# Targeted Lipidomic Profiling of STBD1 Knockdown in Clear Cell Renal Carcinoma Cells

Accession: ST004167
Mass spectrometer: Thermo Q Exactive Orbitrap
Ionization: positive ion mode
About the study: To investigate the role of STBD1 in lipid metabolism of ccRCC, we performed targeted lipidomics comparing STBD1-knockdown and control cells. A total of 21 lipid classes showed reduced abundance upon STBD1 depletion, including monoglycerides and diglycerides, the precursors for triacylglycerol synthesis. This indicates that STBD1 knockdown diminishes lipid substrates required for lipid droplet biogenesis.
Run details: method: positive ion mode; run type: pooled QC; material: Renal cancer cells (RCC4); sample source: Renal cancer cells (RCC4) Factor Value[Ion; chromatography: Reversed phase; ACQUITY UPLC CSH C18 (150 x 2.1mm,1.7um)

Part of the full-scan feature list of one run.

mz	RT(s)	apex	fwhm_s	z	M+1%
912.8076	718	1.2e5	6	-	-
762.6372	718	9.2e4	27	1	65
633.5819	718	6.1e4	11	1	45
264.2683	718	6.0e4	6	-	-
712.6098	718	5.3e4	13	-	-
1036.6264	718	4.2e4	6	-	-
318.3002	718	4.1e4	35	-	-
1616.3241	719	5.3e5	6	1	112
677.5695	719	3.2e5	8	1	50
744.5907	719	1.3e5	17	-	-
828.7056	719	1.1e5	6	-	-
826.6685	719	8.9e4	13	1	39
388.9077	719	8.0e4	36	-	-
389.4092	719	7.2e4	14	-	-
230.2478	719	7.2e4	105	-	-
314.2689	719	7.0e4	50	-	-
800.6176	721	8.9e5	13	1	47
604.6033	721	5.5e5	6	1	44
822.6266	721	4.9e5	6	1	54
1590.3083	721	3.5e5	6	1	89
622.6135	721	3.1e5	8	1	49
796.5830	721	2.1e5	13	1	46
874.6338	721	1.8e5	6	1	43
1452.2558	721	1.3e5	6	1	123
864.6063	721	1.1e5	8	-	-
704.6672	721	9.9e4	6	-	-
747.7338	721	8.9e4	6	-	-
776.8082	721	7.4e4	36	1	68
788.6533	721	7.0e4	16	1	45
473.2653	721	5.5e4	28	-	-
1339.8848	721	4.7e4	8	1	64
886.5542	721	4.0e4	13	-	-
669.6653	723	4.6e5	6	1	48
690.6514	723	1.7e5	6	1	44
772.2384	723	1.7e5	6	-	-
773.2389	723	1.5e5	6	-	-
818.5637	723	1.0e5	11	1	39
1008.7319	723	8.9e4	6	-	-
844.5796	723	8.4e4	15	-	-
986.7520	723	8.1e4	6	-	-
837.6825	724	6.6e5	11	1	55
687.6567	724	1.6e5	8	1	55
858.6812	724	1.6e5	8	1	46
684.5694	724	1.3e5	8	1	55
912.5697	724	4.0e4	15	1	54
602.5882	726	3.6e5	6	1	40
620.5988	726	3.0e5	6	1	43
960.7364	726	1.9e5	8	1	64
822.5989	726	1.0e5	12	1	57
905.6703	726	8.7e4	10	1	59
808.6225	726	8.4e4	11	1	39
982.7178	727	2.0e5	8	1	52
779.5118	727	1.9e5	8	1	62
826.6324	727	9.1e4	15	1	51
789.6861	729	4.7e5	12	1	46
630.6194	729	8.0e4	7	-	-
675.5333	729	7.5e4	7	1	46
537.6090	729	7.0e4	8	-	-
703.5848	729	5.8e4	8	-	-
691.5077	729	4.2e4	7	-	-
605.5127	731	1.8e5	8	1	44
742.6832	731	3.7e4	7	1	40
669.5441	732	5.7e5	7	1	48
685.5182	732	1.4e5	7	1	47
664.5888	732	1.3e5	7	1	44
640.6250	732	9.7e4	13	1	47
827.7031	732	8.4e4	13	-	-
563.6251	732	5.4e4	7	-	-
631.5285	734	3.0e5	12	1	40
647.5024	734	5.9e4	8	-	-
651.6772	734	5.2e4	7	-	-
1200.8191	734	5.0e4	7	-	-
649.6982	736	8.3e4	8	1	47
1162.8216	736	7.1e4	7	-	-
1184.8030	736	6.0e4	7	1	71
695.5596	736	4.9e4	15	1	54
657.5442	738	1.4e5	7	1	47
996.3109	738	5.8e4	7	-	-
694.6122	738	5.3e4	7	-	-
668.6559	739	3.1e5	7	1	43
644.5960	739	3.0e5	7	1	44
801.6859	739	2.5e5	13	1	56
622.6141	739	2.3e5	7	1	44
823.6696	739	7.2e4	10	1	55
894.6954	739	6.7e4	25	-	-
830.6664	739	5.8e4	23	-	-
894.6379	739	4.8e4	7	-	-
650.6450	741	8.8e5	6	1	46
596.5982	741	3.9e5	6	1	41
618.5801	741	3.7e5	6	-	-
632.6346	741	3.3e5	6	-	-
1118.7934	741	2.8e5	6	-	-
851.6569	741	2.3e5	6	1	37
677.5478	741	2.2e5	6	-	-
856.6793	741	9.1e4	16	1	78
974.7511	741	6.8e4	5	-	-
800.6533	742	1.4e5	21	-	-
693.5230	742	5.3e4	6	-	-
624.6297	744	6.0e5	6	1	35
745.5959	744	2.6e5	14	-	-
